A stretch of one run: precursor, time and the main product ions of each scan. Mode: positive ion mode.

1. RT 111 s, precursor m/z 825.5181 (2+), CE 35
326.208 (100), 411.261 (92), 173.465 (84), 722.445 (52), 467.287 (51), 835.529 (51), 173.455 (47), 651.408 (44), 368.220 (44), 736.461 (33), 255.134 (30), 723.452 (27), 453.270 (26), 227.139 (22)

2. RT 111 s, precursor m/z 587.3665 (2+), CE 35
173.460 (100), 1052.635 (66), 133.086 (37), 225.127 (25), 269.154 (21), 147.081 (19), 121.065 (15), 1053.636 (12), 1035.619 (12), 177.112 (11), 221.159 (9), 373.215 (9), 181.795 (9), 211.554 (9)

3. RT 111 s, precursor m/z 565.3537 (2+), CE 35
1008.610 (100), 173.465 (65), 173.456 (54), 548.287 (44), 133.086 (44), 225.128 (39), 121.065 (27), 991.585 (25), 258.160 (23), 147.080 (23), 177.112 (22), 373.218 (20), 449.220 (20), 286.155 (18)

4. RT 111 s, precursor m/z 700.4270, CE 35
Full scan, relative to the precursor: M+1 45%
105.071 (100), 121.066 (77), 89.060 (73), 133.087 (67), 177.113 (29), 269.156 (28), 683.406 (27), 700.433 (19), 147.082 (16), 87.045 (13), 225.129 (12), 131.086 (11), 251.145 (7), 579.339 (7)

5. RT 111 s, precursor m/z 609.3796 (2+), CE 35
173.464 (100), 1096.661 (86), 133.086 (30), 225.128 (28), 173.454 (21), 147.080 (20), 177.112 (17), 1097.667 (17), 373.219 (11), 221.138 (11), 121.065 (11), 1079.637 (10), 313.179 (9), 1125.177 (9)

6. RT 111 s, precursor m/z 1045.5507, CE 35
1045.549 (100), 563.209 (9), 179.928 (7), 159.956 (7), 173.136 (7), 115.104 (5)

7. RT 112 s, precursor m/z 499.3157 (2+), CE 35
105.070 (100), 876.532 (31), 225.128 (11), 133.086 (10), 173.458 (8), 859.506 (7), 147.081 (7), 121.065 (6), 877.533 (6), 177.112 (5), 106.073 (4), 147.363 (3), 269.154 (3), 373.217 (3)

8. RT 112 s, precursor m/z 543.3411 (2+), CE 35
105.070 (100), 964.584 (40), 133.086 (14), 947.557 (10), 173.463 (10), 225.127 (9), 965.587 (9), 147.080 (6), 177.112 (5), 121.065 (5), 269.154 (5), 373.217 (4), 106.073 (3), 221.138 (3)

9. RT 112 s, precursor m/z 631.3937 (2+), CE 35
173.460 (100), 1140.690 (63), 133.086 (57), 225.127 (33), 373.217 (20), 177.112 (20), 1141.696 (19), 147.081 (15), 121.065 (13), 631.402 (12), 269.154 (11), 829.365 (11), 619.222 (10), 418.977 (10)

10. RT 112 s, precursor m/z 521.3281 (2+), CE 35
105.070 (100), 920.559 (42), 173.460 (15), 133.086 (13), 903.532 (10), 225.128 (9), 921.562 (8), 147.080 (7), 121.065 (5), 177.112 (5), 269.154 (4), 106.073 (4), 373.218 (4), 816.497 (4)

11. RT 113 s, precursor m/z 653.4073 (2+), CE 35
173.463 (100), 133.086 (48), 1184.717 (44), 225.127 (25), 177.112 (22), 227.201 (19), 121.065 (15), 147.080 (14), 221.139 (13), 1185.724 (11), 131.086 (10), 1185.909 (10), 373.218 (8), 592.860 (8)

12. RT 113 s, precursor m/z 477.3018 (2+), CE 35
105.070 (100), 832.507 (25), 173.461 (22), 133.086 (17), 225.128 (10), 147.080 (10), 357.148 (9), 815.480 (8), 833.512 (7), 106.073 (5), 164.920 (5), 121.065 (5), 177.112 (4), 269.154 (4)

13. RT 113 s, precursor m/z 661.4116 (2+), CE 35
1200.724 (100), 133.086 (41), 173.459 (37), 1096.661 (34), 329.190 (27), 661.415 (24), 225.128 (22), 251.143 (21), 1201.726 (20), 177.112 (19), 477.279 (15), 147.353 (14), 1183.698 (13), 147.363 (10)

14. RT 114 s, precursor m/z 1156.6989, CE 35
1156.700 (100), 225.128 (63), 373.217 (44), 177.112 (41), 885.400 (37), 147.080 (33), 305.887 (32), 156.019 (32), 286.090 (31), 133.086 (31), 180.030 (30), 224.918 (29), 144.105 (25), 131.085 (22)

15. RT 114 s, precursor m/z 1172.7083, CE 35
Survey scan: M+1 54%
329.190 (100), 225.128 (97), 251.144 (87), 177.112 (82), 133.086 (81), 477.280 (77), 402.459 (67), 725.502 (60), 307.986 (59), 219.190 (51), 288.903 (50), 111.107 (38)

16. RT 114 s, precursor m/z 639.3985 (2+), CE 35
1156.698 (100), 173.464 (39), 1052.636 (37), 133.086 (31), 251.143 (30), 225.127 (27), 1157.702 (22), 177.112 (20), 329.190 (18), 1139.674 (16), 373.217 (13), 253.159 (11), 173.455 (10), 477.280 (9)

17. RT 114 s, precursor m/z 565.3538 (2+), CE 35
1008.610 (100), 173.460 (96), 133.086 (37), 177.112 (23), 225.127 (22), 1009.616 (20), 147.080 (20), 904.546 (19), 121.065 (18), 548.287 (17), 991.582 (17), 809.155 (10), 1101.509 (10), 360.190 (9)

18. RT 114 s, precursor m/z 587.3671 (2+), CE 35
1052.636 (100), 173.457 (54), 133.086 (49), 225.128 (39), 173.466 (35), 177.112 (30), 147.080 (21), 1035.607 (19), 221.138 (15), 948.583 (14), 1053.640 (12), 251.143 (11), 313.180 (10), 700.201 (10)

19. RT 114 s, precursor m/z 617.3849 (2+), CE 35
1112.672 (100), 173.460 (37), 133.086 (32), 251.143 (31), 1113.675 (24), 1008.610 (19), 329.190 (19), 1095.646 (18), 225.128 (17), 147.361 (16), 177.112 (14), 617.392 (13), 221.138 (11), 147.349 (10)

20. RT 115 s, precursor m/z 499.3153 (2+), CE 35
105.070 (100), 876.532 (26), 173.457 (23), 133.086 (11), 173.467 (9), 225.127 (8), 859.505 (7), 147.080 (6), 121.065 (6), 177.112 (4), 106.073 (4), 877.536 (4), 131.085 (3), 269.154 (3)

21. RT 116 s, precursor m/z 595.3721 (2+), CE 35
1068.647 (100), 173.460 (37), 133.086 (31), 225.128 (27), 251.143 (24), 964.584 (23), 1069.649 (22), 329.191 (18), 1051.620 (16), 373.218 (15), 131.085 (12), 177.112 (10), 477.280 (8), 147.081 (6)

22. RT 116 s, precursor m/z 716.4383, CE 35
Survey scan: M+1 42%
105.071 (100), 89.060 (52), 133.087 (43), 225.129 (34), 147.082 (27), 595.353 (26), 699.418 (19), 121.066 (19), 177.114 (17), 373.220 (13), 716.445 (11), 131.086 (9), 269.156 (9), 149.097 (8)

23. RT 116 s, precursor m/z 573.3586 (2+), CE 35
1024.622 (100), 173.460 (30), 133.086 (27), 251.143 (25), 225.128 (22), 1025.625 (20), 329.190 (18), 920.557 (17), 1007.595 (16), 373.217 (13), 177.112 (10), 903.531 (10), 131.085 (8), 269.154 (7)

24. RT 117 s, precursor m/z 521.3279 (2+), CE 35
105.070 (100), 920.557 (30), 173.457 (13), 133.086 (12), 921.560 (10), 225.128 (7), 173.466 (6), 903.530 (6), 177.112 (5), 121.065 (5), 147.080 (5), 269.154 (4), 106.073 (3), 816.496 (3)

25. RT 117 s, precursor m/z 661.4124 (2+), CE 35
1200.723 (100), 133.086 (47), 1096.661 (38), 173.457 (34), 251.143 (27), 1201.732 (26), 329.191 (25), 177.112 (20), 147.355 (19), 225.128 (17), 173.467 (15), 1183.689 (14), 661.418 (13), 147.365 (12)

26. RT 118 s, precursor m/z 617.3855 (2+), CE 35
1112.674 (100), 133.086 (36), 1008.611 (29), 173.458 (26), 225.128 (25), 1113.678 (24), 251.143 (22), 329.190 (20), 1095.648 (14), 177.112 (13), 477.281 (10), 131.085 (9), 617.392 (8), 373.218 (7)

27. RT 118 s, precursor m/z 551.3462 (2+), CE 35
105.070 (100), 980.594 (32), 133.086 (9), 981.597 (8), 225.127 (8), 251.143 (8), 963.568 (6), 329.190 (6), 173.464 (4), 876.532 (4), 177.112 (4), 131.085 (4), 373.218 (3), 106.073 (2)

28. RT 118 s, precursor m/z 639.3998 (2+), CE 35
1156.699 (100), 173.457 (85), 147.359 (57), 133.086 (43), 225.128 (42), 173.467 (34), 147.349 (33), 147.369 (24), 329.191 (23), 785.536 (22), 147.379 (21), 471.662 (20), 147.339 (20), 476.811 (20)

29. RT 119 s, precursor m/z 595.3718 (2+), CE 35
173.460 (100), 1068.646 (86), 964.584 (36), 133.086 (24), 1051.617 (23), 1069.640 (20), 177.113 (19), 329.192 (17), 373.218 (17), 251.143 (16), 208.543 (10), 162.522 (10), 342.205 (9), 256.474 (9)

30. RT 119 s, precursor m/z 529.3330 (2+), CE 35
105.070 (100), 936.568 (31), 133.086 (12), 173.457 (10), 225.128 (10), 329.191 (9), 251.143 (9), 919.542 (7), 147.356 (7), 937.571 (7), 177.112 (6), 147.367 (5), 815.479 (4), 832.503 (4)

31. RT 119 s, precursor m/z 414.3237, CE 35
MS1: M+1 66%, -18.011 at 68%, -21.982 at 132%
271.154 (100), 365.843 (71), 351.255 (63)

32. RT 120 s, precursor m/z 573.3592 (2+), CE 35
1024.619 (100), 133.086 (38), 173.465 (26), 1025.621 (24), 251.143 (22), 1007.594 (22), 920.556 (16), 329.190 (15), 225.128 (13), 373.217 (13), 173.455 (12), 177.112 (11), 903.535 (6), 147.081 (6)

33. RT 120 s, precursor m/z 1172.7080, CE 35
329.191 (100), 1172.703 (82), 251.143 (82), 133.086 (49), 177.112 (34), 530.718 (34), 242.109 (32), 338.342 (31), 368.396 (30), 286.327 (26), 148.972 (22)

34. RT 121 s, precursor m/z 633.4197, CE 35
633.415 (100), 198.127 (29), 99.936 (24), 615.456 (24), 631.667 (22), 366.812 (20), 129.095 (19)

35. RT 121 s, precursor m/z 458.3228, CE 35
121.065 (100), 458.319 (78), 71.085 (70), 89.060 (66), 133.086 (66), 85.101 (55), 165.090 (47), 367.968 (40), 126.081 (39), 210.821 (39), 309.734 (38), 147.080 (37), 379.049 (36), 309.030 (34)

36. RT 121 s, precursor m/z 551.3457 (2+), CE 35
105.070 (100), 980.592 (29), 173.461 (18), 133.086 (9), 251.143 (7), 963.572 (6), 981.598 (6), 225.128 (6), 373.217 (5), 329.190 (4), 876.536 (3), 131.085 (2), 425.931 (2), 1080.707 (2)

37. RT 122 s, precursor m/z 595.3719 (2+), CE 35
1068.645 (100), 173.464 (74), 133.086 (29), 225.128 (28), 251.143 (22), 964.582 (21), 177.112 (21), 329.190 (20), 1069.651 (17), 173.455 (17), 1051.619 (12), 253.159 (12), 429.458 (12), 265.166 (12)

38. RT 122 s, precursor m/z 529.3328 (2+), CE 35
105.070 (100), 936.566 (28), 173.464 (13), 133.086 (12), 919.539 (11), 251.143 (8), 937.569 (7), 225.127 (6), 173.455 (5), 329.190 (4), 106.073 (4), 177.112 (4), 131.086 (4), 920.540 (3)

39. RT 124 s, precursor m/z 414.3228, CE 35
414.317 (100), 271.154 (54), 219.926 (33), 131.151 (32), 67.078 (32), 235.898 (31)

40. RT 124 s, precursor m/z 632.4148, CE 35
122.842 (100), 206.890 (90), 205.775 (82), 368.135 (82), 299.259 (78)

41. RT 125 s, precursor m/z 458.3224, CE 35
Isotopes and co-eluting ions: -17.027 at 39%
89.060 (100), 71.085 (65), 121.065 (62), 85.101 (58), 133.086 (35), 458.320 (33), 105.070 (32), 407.310 (30), 183.936 (29), 321.838 (28)

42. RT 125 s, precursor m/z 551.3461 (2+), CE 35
105.070 (100), 173.463 (32), 980.593 (30), 133.086 (16), 147.357 (16), 147.346 (10), 147.367 (9), 963.565 (8), 147.338 (7), 581.864 (6), 147.378 (6), 225.127 (6), 465.066 (6), 221.138 (6)

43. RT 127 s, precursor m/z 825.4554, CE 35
825.455 (100), 270.265 (7), 590.189 (6), 316.375 (6), 171.076 (6), 563.232 (6), 230.052 (6), 242.949 (5), 197.094 (5), 208.021 (5), 149.962 (4), 144.897 (4), 114.871 (4), 116.118 (4)

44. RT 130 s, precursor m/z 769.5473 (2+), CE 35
173.458 (100), 133.086 (59), 177.112 (41), 173.467 (31), 341.341 (25), 761.539 (17), 221.138 (15), 769.540 (14), 390.375 (12), 856.169 (12), 246.480 (11), 278.404 (11), 317.707 (11), 650.339 (11)

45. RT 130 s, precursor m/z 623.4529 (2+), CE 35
579.448 (100), 129.102 (54), 133.086 (47), 561.437 (42), 173.457 (42), 362.306 (41), 147.355 (29), 380.317 (27), 334.310 (21), 147.366 (21), 173.466 (19), 177.112 (17), 221.138 (16), 451.354 (15)

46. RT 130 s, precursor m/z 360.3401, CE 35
360.340 (100), 324.363 (53), 61.900 (5), 186.222 (5), 148.890 (5), 94.971 (5), 313.788 (5)

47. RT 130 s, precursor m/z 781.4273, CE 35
781.430 (100), 596.944 (11), 574.341 (11), 489.766 (10), 486.252 (9), 728.483 (9), 355.394 (9), 368.029 (9), 395.031 (8), 143.028 (8), 166.806 (7), 107.891 (6), 116.911 (6)

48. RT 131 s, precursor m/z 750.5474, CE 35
750.538 (100), 270.975 (93), 742.051 (93), 197.788 (85), 290.783 (82), 213.921 (80), 266.743 (77), 108.109 (50), 92.076 (47), 88.946 (42)

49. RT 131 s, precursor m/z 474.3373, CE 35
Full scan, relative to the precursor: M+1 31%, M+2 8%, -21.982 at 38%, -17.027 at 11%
145.101 (100), 474.341 (97), 91.054 (80), 159.117 (77), 105.070 (66), 131.085 (48), 143.085 (45), 208.133 (41), 121.065 (41), 291.211 (35), 171.117 (34), 399.269 (34), 185.133 (30), 183.116 (28)

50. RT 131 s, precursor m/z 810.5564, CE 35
810.551 (100), 133.086 (50), 291.231 (47), 694.801 (44), 643.057 (41), 792.640 (37), 793.533 (37), 310.661 (37), 339.376 (34), 328.252 (33), 239.793 (32), 175.084 (28), 118.999 (26), 133.890 (25)

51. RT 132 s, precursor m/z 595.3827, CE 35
595.382 (100), 133.086 (7), 289.190 (6), 105.070 (6), 290.946 (6), 465.899 (6), 561.391 (6), 245.225 (5), 129.102 (5), 96.077 (5), 168.163 (5)

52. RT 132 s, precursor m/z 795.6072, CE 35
748.589 (100), 357.714 (88), 213.257 (85), 228.803 (82), 154.008 (64), 136.121 (62), 130.933 (61), 124.146 (54), 120.990 (49), 114.880 (46), 107.992 (43), 104.847 (40)

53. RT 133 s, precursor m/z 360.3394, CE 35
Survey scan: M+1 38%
360.340 (100), 324.363 (16), 203.047 (11), 259.110 (8), 184.206 (5), 237.132 (4), 121.902 (4), 240.913 (4), 351.261 (4), 297.299 (4), 233.782 (4), 247.852 (3), 113.849 (3), 236.869 (3)

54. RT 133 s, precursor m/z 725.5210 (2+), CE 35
173.465 (100), 173.455 (61), 133.086 (59), 177.112 (30), 718.011 (24), 727.458 (18), 206.893 (15), 221.138 (14), 196.368 (14), 303.754 (14), 276.478 (13), 859.183 (13), 251.167 (12), 482.788 (12)

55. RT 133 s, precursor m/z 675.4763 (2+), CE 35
173.457 (100), 173.466 (64), 675.476 (25), 133.086 (15), 1178.490 (10), 1299.708 (9), 315.900 (9), 561.897 (8), 206.482 (8), 415.032 (8), 244.364 (8), 298.513 (8), 164.868 (7), 173.184 (6)

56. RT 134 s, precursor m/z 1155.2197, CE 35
913.566 (100), 731.434 (92), 618.348 (76), 134.097 (64), 862.463 (63), 730.801 (56), 376.223 (54), 518.926 (54), 358.211 (52), 241.927 (50), 415.850 (50), 1089.019 (49), 552.379 (49), 271.865 (46)

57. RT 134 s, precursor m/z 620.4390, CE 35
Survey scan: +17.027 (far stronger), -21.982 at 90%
620.442 (100), 603.411 (40), 89.060 (36), 133.086 (31), 277.216 (24), 233.190 (23), 367.348 (16), 165.091 (14), 177.113 (13), 150.077 (12), 353.677 (12)

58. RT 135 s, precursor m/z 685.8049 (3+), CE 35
173.460 (100), 336.290 (23), 177.112 (22), 1226.708 (17), 285.580 (15), 498.039 (15), 221.138 (14), 249.629 (14), 186.553 (14), 289.888 (12), 237.110 (12), 180.324 (11), 160.783 (11)

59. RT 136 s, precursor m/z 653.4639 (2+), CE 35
173.465 (100), 173.455 (49), 259.169 (27), 133.086 (24), 177.112 (19), 148.176 (15), 774.322 (15), 408.278 (13), 462.398 (13), 510.925 (13), 129.103 (12), 149.236 (11), 127.316 (10), 121.872 (10)

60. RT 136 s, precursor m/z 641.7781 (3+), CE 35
173.461 (100), 177.112 (28), 221.138 (21), 309.192 (9), 199.125 (9), 865.599 (8), 241.216 (8), 1189.135 (7), 579.244 (6), 281.729 (6), 496.797 (5), 227.797 (5)

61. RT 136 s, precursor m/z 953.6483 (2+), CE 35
173.456 (100), 173.466 (89), 326.377 (49), 327.382 (43), 1803.331 (33), 1604.458 (32), 1886.803 (31), 745.060 (30), 188.310 (28), 684.332 (27), 435.586 (26), 251.135 (24)

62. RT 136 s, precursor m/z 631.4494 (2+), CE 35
173.460 (100), 133.086 (17), 440.270 (14), 701.925 (14), 454.776 (13), 343.455 (13), 278.139 (13), 298.937 (13), 498.682 (13), 291.712 (12), 160.649 (12), 170.031 (10)

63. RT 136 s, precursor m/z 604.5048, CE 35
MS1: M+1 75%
604.505 (100), 89.060 (2), 133.086 (2), 586.494 (2), 587.414 (1), 338.899 (1), 80.945 (1), 111.954 (1), 282.923 (1), 121.065 (1), 76.954 (1), 248.065 (1), 78.911 (1)

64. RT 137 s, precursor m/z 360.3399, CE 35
360.340 (100), 184.206 (23), 223.152 (8), 227.739 (8), 324.119 (7), 67.010 (6)

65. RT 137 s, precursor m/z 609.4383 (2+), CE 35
173.463 (100), 133.086 (43), 147.363 (40), 147.353 (31), 147.343 (20), 573.018 (19), 147.373 (19), 177.112 (19), 471.177 (18), 563.094 (18), 646.625 (18), 541.325 (17), 466.265 (16), 147.382 (16)

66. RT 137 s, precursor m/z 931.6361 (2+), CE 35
173.460 (100), 177.112 (12), 1612.713 (7), 1137.348 (7), 464.245 (6), 1440.032 (6), 1161.575 (6), 249.790 (6), 187.034 (6), 308.554 (6), 189.359 (6), 224.524 (5), 167.685 (5), 170.519 (5)

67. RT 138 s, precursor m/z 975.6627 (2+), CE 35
173.463 (100), 975.658 (27), 635.969 (21), 364.362 (19), 177.112 (18), 453.844 (18), 464.966 (18), 467.565 (17), 1050.551 (17), 158.104 (17), 622.283 (17), 404.799 (16), 221.184 (16), 168.820 (14)

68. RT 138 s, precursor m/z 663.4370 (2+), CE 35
495.269 (100), 173.459 (82), 439.205 (63), 891.523 (51), 607.394 (45), 336.291 (41), 551.331 (39), 834.497 (26), 990.594 (25), 383.142 (20), 638.377 (18), 308.294 (17), 354.215 (14), 572.835 (14)

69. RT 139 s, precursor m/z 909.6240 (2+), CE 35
173.461 (100), 177.112 (24), 265.164 (11), 1663.530 (10), 1586.803 (10), 447.473 (10), 1220.190 (10), 1726.064 (10), 600.220 (9), 862.834 (9), 433.883 (9), 245.249 (9), 221.138 (9), 197.806 (8)

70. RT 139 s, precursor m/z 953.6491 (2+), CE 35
173.463 (100), 1013.327 (19), 1331.551 (18), 537.760 (18), 475.384 (18), 1848.517 (18), 1128.198 (17), 388.094 (16), 364.842 (16), 357.336 (16), 629.528 (15), 1218.290 (15), 296.436 (15), 378.362 (15)

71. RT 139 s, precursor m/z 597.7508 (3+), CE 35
177.112 (100), 173.456 (88), 173.466 (79), 221.137 (38), 241.216 (26), 1067.775 (25), 371.230 (21), 1475.832 (21), 800.831 (21), 313.311 (20), 199.125 (19), 973.653 (19), 882.778 (18), 313.686 (17)

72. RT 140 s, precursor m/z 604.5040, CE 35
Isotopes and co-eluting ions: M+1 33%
604.505 (100), 586.492 (2), 89.060 (2), 305.248 (1), 343.744 (1), 469.749 (1), 262.991 (1), 362.920 (1), 109.101 (1), 246.875 (1), 85.895 (1), 85.869 (1), 315.198 (1)

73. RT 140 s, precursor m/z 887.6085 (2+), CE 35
173.462 (100), 177.112 (37), 221.138 (17), 313.310 (17), 199.126 (14), 357.337 (12), 1054.239 (11), 597.759 (11), 314.311 (11), 185.116 (10), 231.928 (10), 155.151 (9), 159.762 (9), 181.439 (8)

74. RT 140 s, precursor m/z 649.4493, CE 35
649.450 (100), 546.568 (6), 627.448 (6), 109.091 (5), 288.225 (5), 606.048 (5), 335.282 (5), 306.154 (5), 78.994 (5), 344.200 (5), 89.060 (5), 455.401 (5), 181.098 (5), 231.002 (5)

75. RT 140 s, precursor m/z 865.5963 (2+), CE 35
173.459 (100), 177.112 (34), 221.139 (20), 357.337 (15), 867.098 (15), 1450.019 (10), 1641.590 (10), 828.076 (9), 1303.719 (9), 712.927 (8), 162.709 (8), 711.302 (8), 415.989 (8), 463.327 (8)

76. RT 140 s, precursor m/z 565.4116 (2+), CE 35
173.463 (100), 133.086 (22), 861.349 (12), 364.829 (12), 221.139 (12), 1064.454 (11), 157.998 (10), 301.258 (9), 208.255 (8), 151.012 (8), 155.143 (8), 147.755 (7), 111.545 (6)

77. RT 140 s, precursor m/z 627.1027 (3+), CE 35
173.462 (100), 177.112 (31), 221.138 (13), 415.253 (13), 1114.307 (12), 1067.353 (12), 357.336 (11), 573.814 (11), 709.940 (11), 747.070 (11), 722.474 (10), 310.643 (10), 288.689 (10), 457.023 (10)

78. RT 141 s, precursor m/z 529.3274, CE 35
89.060 (100), 133.101 (84), 133.086 (67), 465.423 (52), 511.337 (41), 121.065 (38), 354.241 (37), 401.893 (35), 115.843 (34), 390.105 (33), 296.840 (33), 118.070 (32)

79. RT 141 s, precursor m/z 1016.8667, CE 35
651.810 (100), 470.543 (95), 493.440 (95), 639.932 (95), 188.790 (90), 316.694 (90), 202.782 (88), 178.790 (78), 103.970 (56), 103.903 (54)

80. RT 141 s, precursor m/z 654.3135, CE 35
637.307 (100), 337.023 (66), 89.059 (65), 581.243 (60), 253.800 (34), 133.087 (32), 441.819 (32), 94.120 (32), 160.179 (30), 95.934 (30)

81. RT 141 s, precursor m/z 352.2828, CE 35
70.065 (100), 352.283 (93), 193.027 (39), 72.032 (37), 180.921 (36), 131.152 (34), 218.122 (32), 83.999 (32), 71.036 (31), 134.837 (31)

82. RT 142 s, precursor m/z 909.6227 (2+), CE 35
173.465 (100), 173.455 (61), 177.112 (13), 920.677 (12), 282.191 (11), 403.268 (10), 161.311 (10), 283.974 (9), 203.955 (9), 198.684 (9), 155.242 (9), 172.172 (8)

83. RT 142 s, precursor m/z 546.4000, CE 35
494.310 (100), 154.904 (90), 169.907 (88), 158.155 (84), 184.074 (83), 512.113 (83), 498.198 (82), 238.246 (79), 238.996 (76), 187.228 (75), 198.929 (71), 173.224 (70), 210.831 (67)

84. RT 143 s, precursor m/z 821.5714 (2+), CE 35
177.112 (100), 173.457 (97), 173.466 (59), 221.138 (34), 813.557 (33), 313.310 (27), 199.125 (26), 283.175 (26), 309.190 (22), 1093.680 (21), 357.337 (21), 1361.959 (19), 1225.756 (19), 314.313 (18)

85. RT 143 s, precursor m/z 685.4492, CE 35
506.396 (100), 336.290 (92), 308.294 (65), 680.385 (62), 89.060 (57), 623.366 (49), 407.748 (33), 416.094 (32)

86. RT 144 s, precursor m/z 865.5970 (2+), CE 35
867.536 (100), 173.462 (46), 147.356 (18), 867.104 (12), 147.366 (12), 147.346 (8), 147.376 (8), 524.733 (7), 147.385 (6), 147.336 (6), 212.533 (6), 213.725 (6), 179.378 (6), 243.051 (6)

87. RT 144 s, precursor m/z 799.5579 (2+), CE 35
133.086 (100), 177.112 (54), 221.138 (28), 173.464 (23), 799.559 (22), 313.311 (20), 791.545 (18), 283.175 (15), 199.125 (13), 265.165 (11), 1272.896 (10), 243.151 (10), 309.191 (10), 1316.927 (10)

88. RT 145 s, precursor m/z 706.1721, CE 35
86.060 (100), 359.031 (94), 415.042 (77), 355.071 (71), 89.060 (64), 225.044 (64), 184.075 (54), 223.065 (54), 357.053 (53), 285.011 (51), 577.394 (50), 240.230 (48), 91.058 (47), 299.064 (47)

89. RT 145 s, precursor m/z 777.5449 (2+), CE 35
133.086 (100), 173.458 (73), 177.112 (54), 221.138 (36), 769.532 (15), 173.468 (15), 199.126 (14), 357.337 (14), 313.310 (12), 309.190 (12), 353.217 (10), 131.070 (10), 175.096 (9), 1141.816 (9)

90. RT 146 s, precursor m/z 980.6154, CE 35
980.614 (100), 680.450 (23), 911.677 (11), 925.617 (10), 646.358 (10), 139.124 (7), 131.118 (7), 121.036 (6), 104.967 (5), 101.032 (5)

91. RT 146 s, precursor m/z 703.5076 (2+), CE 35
705.509 (100), 173.457 (55), 577.396 (23), 634.418 (21), 471.904 (19), 173.467 (17), 352.285 (17), 409.307 (16), 184.073 (14), 324.290 (13), 705.431 (12), 133.086 (12), 687.477 (10), 129.102 (10)

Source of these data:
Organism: Homo sapiens
Mass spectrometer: Obitrap ID-X Tribrid
Run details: decomposition stage: Skeletonised; method: reversed-phase C18, positive ESI, lipidomics; clinical group: deceased body donor; time: 834 days post-mortem; material: tibial bone
Title: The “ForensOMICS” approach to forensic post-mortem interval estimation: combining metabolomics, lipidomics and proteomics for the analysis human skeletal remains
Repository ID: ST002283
